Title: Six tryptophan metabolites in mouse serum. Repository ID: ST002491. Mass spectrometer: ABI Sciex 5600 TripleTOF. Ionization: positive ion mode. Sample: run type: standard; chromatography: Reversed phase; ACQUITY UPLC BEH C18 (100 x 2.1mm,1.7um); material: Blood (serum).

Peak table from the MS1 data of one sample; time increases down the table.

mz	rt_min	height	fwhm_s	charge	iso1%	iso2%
107.0853	0.24	7.2e1	19	-	-	-
341.8446	0.24	6.8e1	12	-	-	-
219.1744	0.24	6.5e1	19	-	-	-
330.1986	0.24	6.0e1	12	-	-	-
327.1768	0.28	1.5e2	19	-	-	-
446.1212	0.28	1.4e2	19	-	-	-
210.9282	0.28	1.2e2	14	-	-	-
447.2926	0.28	1.2e2	14	-	-	-
310.8539	0.28	1.1e2	19	-	-	-
169.0472	0.28	7.2e1	43	-	-	-
151.1123	0.28	5.6e1	17	-	-	-
289.1983	0.40	6.4e1	19	-	-	-
331.8147	0.44	1.5e2	21	-	-	-
412.7619	0.44	1.2e2	12	-	-	-
283.2628	0.44	1.1e2	38	-	-	-
330.8091	0.44	9.3e1	19	-	-	-
223.9054	0.44	8.0e1	36	-	-	-
218.8672	0.44	6.0e1	12	-	-	-
313.8011	0.44	5.9e1	14	-	-	-
174.9554	0.44	5.8e1	29	-	-	-
337.2225	0.48	2.2e2	17	-	-	-
409.2828	0.48	2.1e2	26	-	-	-
310.8486	0.48	1.6e2	12	-	-	-
205.0871	0.48	1.3e2	19	-	-	-
284.8357	0.48	1.0e2	48	-	-	-
489.3072	0.48	1.0e2	14	-	-	-
257.0996	0.52	5.3e1	33	-	-	-
291.8601	0.52	5.0e1	21	-	-	-
239.0904	0.60	8.1e1	19	-	-	-
239.1614	0.60	6.3e1	38	-	-	-
248.8620	0.60	4.7e1	24	-	-	-
313.1424	0.64	1.4e2	36	-	-	-
259.8884	0.64	8.9e1	38	-	-	-
374.2244	0.64	7.1e1	19	-	-	-
236.8344	0.64	6.8e1	24	-	-	-
313.1633	0.68	4.4e2	10	-	-	-
358.2035	0.68	2.3e2	26	-	-	-
285.8807	0.68	1.9e2	17	-	-	-
210.9235	0.68	1.7e2	14	-	-	-
228.0861	0.68	1.3e2	21	-	-	-
